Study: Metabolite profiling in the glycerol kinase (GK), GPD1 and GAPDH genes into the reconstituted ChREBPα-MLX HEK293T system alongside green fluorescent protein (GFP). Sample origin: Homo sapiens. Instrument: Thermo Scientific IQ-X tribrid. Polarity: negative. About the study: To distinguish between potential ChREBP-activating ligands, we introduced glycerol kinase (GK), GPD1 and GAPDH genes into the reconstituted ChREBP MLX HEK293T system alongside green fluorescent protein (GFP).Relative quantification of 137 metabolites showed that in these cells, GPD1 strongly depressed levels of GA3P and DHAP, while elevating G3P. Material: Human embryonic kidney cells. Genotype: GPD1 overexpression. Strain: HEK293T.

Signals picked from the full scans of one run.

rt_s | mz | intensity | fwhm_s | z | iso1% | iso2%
897 | 204.970 | 4.5e5 | 17 | 1 | 3 | -
897 | 824.724 | 4.1e5 | 12 | 1 | 10 | 5
897 | 270.942 | 3.4e5 | 17 | 1 | 5 | -
897 | 187.955 | 3.2e5 | 18 | 1 | 4 | -
897 | 293.919 | 3.2e5 | 15 | 1 | 7 | -
897 | 665.778 | 2.8e5 | 12 | 1 | 11 | -
897 | 559.814 | 2.5e5 | 11 | 1 | 9 | -
898 | 294.903 | 2.7e6 | 17 | 1 | 3 | 1
898 | 184.968 | 3.3e5 | 17 | 1 | 3 | -
898 | 140.978 | 3.3e5 | 18 | - | - | -
898 | 310.935 | 2.9e5 | 15 | 1 | 4 | -
902 | 355.873 | 6.3e5 | 9 | 1 | 10 | -
902 | 408.855 | 5.7e5 | 9 | 1 | 11 | -
902 | 375.868 | 4.8e5 | 9 | 1 | 10 | -
902 | 628.770 | 3.6e5 | 9 | 1 | 14 | 6
902 | 562.798 | 2.9e5 | 11 | 1 | 8 | 10
903 | 416.842 | 1.4e6 | 9 | 1 | 7 | 5
903 | 456.834 | 6.0e5 | 9 | 1 | 5 | 8
903 | 522.806 | 4.3e5 | 11 | 1 | 5 | 7
905 | 310.877 | 1.7e6 | 12 | 1 | 3 | 6
905 | 350.870 | 1.4e6 | 11 | 1 | 4 | 6
905 | 144.975 | 4.4e5 | 28 | - | - | -
905 | 363.860 | 3.5e5 | 8 | 1 | 18 | -
905 | 644.744 | 2.5e5 | 9 | 1 | 18 | 12
906 | 244.906 | 2.4e6 | 12 | 1 | 2 | 7
906 | 432.815 | 9.1e5 | 9 | 1 | 9 | 11
906 | 472.808 | 4.4e5 | 9 | 1 | 5 | 16
906 | 538.780 | 3.6e5 | 8 | 1 | 5 | 14
906 | 424.829 | 3.4e5 | 8 | 1 | 22 | 4
908 | 204.913 | 2.9e6 | 14 | 1 | 2 | 7
908 | 326.851 | 1.3e6 | 11 | 1 | 3 | 13
908 | 366.844 | 8.9e5 | 9 | 1 | 4 | 13
908 | 178.934 | 5.5e5 | 14 | - | - | -
908 | 488.782 | 3.6e5 | 9 | 1 | 6 | 24
908 | 554.753 | 3.2e5 | 8 | 1 | 5 | 21
909 | 448.789 | 6.1e5 | 9 | 1 | 12 | 20
911 | 260.880 | 1.9e6 | 11 | 1 | 2 | 14
911 | 138.941 | 1.7e6 | 14 | 1 | 1 | 7
911 | 182.931 | 1.2e6 | 14 | 1 | 2 | 7
911 | 342.825 | 1.1e6 | 11 | 1 | 3 | 23
911 | 382.818 | 6.8e5 | 9 | 1 | 4 | 20
911 | 464.763 | 5.4e5 | 9 | 1 | 8 | 26
911 | 504.756 | 2.9e5 | 8 | - | - | -
912 | 220.887 | 3.4e6 | 12 | 1 | 2 | 14
912 | 276.854 | 1.4e6 | 11 | 1 | 2 | 20
912 | 154.915 | 1.1e6 | 6 | - | - | -
912 | 398.792 | 5.0e5 | 9 | 1 | 4 | 30
912 | 480.737 | 3.8e5 | 8 | 1 | 5 | 36
914 | 160.949 | 1.7e6 | 17 | 1 | 2 | 7
914 | 358.799 | 7.4e5 | 9 | 1 | 3 | 28
914 | 72.970 | 4.3e5 | 9 | - | - | -
914 | 414.766 | 3.2e5 | 11 | 1 | 4 | 38
914 | 496.711 | 2.5e5 | 9 | - | - | -
915 | 236.861 | 2.3e6 | 13 | 1 | 2 | 22
915 | 198.905 | 1.3e6 | 14 | 1 | 2 | 14
915 | 292.828 | 5.9e5 | 11 | 1 | 2 | 28
915 | 374.773 | 3.0e5 | 11 | 1 | 3 | 34
915 | 336.817 | 2.8e5 | 11 | 1 | 4 | 28
917 | 154.915 | 1.0e6 | 8 | 1 | 1 | 14
920 | 116.959 | 4.3e6 | 21 | 1 | 1 | 8
922 | 72.970 | 6.2e5 | 10 | - | - | -
923 | 94.980 | 8.7e5 | 10 | - | - | -
923 | 100.985 | 7.5e5 | 24 | 1 | 1 | 1
930 | 89.024 | 2.2e6 | 7 | - | - | -
930 | 112.052 | 8.3e5 | 59 | 1 | 4 | -
936 | 116.959 | 1.0e6 | 21 | - | - | -
938 | 88.040 | 2.6e5 | 8 | - | - | -
943 | 114.056 | 3.6e5 | 7 | - | - | -
945 | 88.040 | 2.7e5 | 10 | - | - | -
949 | 89.024 | 2.6e6 | 26 | - | - | -
949 | 88.040 | 2.6e5 | 8 | - | - | -
953 | 94.980 | 1.0e6 | 34 | - | - | -
956 | 114.056 | 3.8e5 | 7 | - | - | -
958 | 116.959 | 5.5e5 | 15 | - | - | -
959 | 114.056 | 3.8e5 | 26 | - | - | -
972 | 116.959 | 4.5e5 | 7 | - | - | -
975 | 88.040 | 2.6e5 | 18 | - | - | -
977 | 116.959 | 4.4e5 | 16 | - | - | -
980 | 112.052 | 6.3e5 | 7 | - | - | -
982 | 114.056 | 3.6e5 | 7 | - | - | -
984 | 88.040 | 2.6e5 | 18 | - | - | -
992 | 116.959 | 4.0e5 | 15 | - | - | -
998 | 88.040 | 2.5e5 | 23 | - | - | -
1003 | 112.052 | 6.4e5 | 23 | - | - | -
1003 | 116.960 | 4.0e5 | 7 | - | - | -
1005 | 89.024 | 2.7e6 | 36 | - | - | -
1006 | 112.052 | 5.9e5 | 7 | - | - | -
1016 | 88.040 | 2.6e5 | 28 | - | - | -
1018 | 114.056 | 3.3e5 | 7 | - | - | -
1023 | 112.052 | 6.1e5 | 21 | - | - | -
1028 | 94.980 | 1.1e6 | 122 | - | - | -
1029 | 89.024 | 2.7e6 | 31 | - | - | -
1029 | 128.035 | 2.8e5 | 158 | - | - | -
1036 | 114.056 | 3.5e5 | 7 | - | - | -
1039 | 112.052 | 5.6e5 | 7 | - | - | -
1047 | 112.052 | 5.6e5 | 7 | - | - | -
1050 | 116.959 | 3.3e5 | 33 | - | - | -
1057 | 114.056 | 3.4e5 | 7 | - | - | -
1060 | 116.960 | 3.2e5 | 7 | - | - | -
1062 | 112.052 | 5.8e5 | 15 | - | - | -
1067 | 89.024 | 2.7e6 | 7 | - | - | -
1070 | 89.024 | 2.7e6 | 11 | - | - | -
1073 | 112.052 | 5.6e5 | 10 | - | - | -
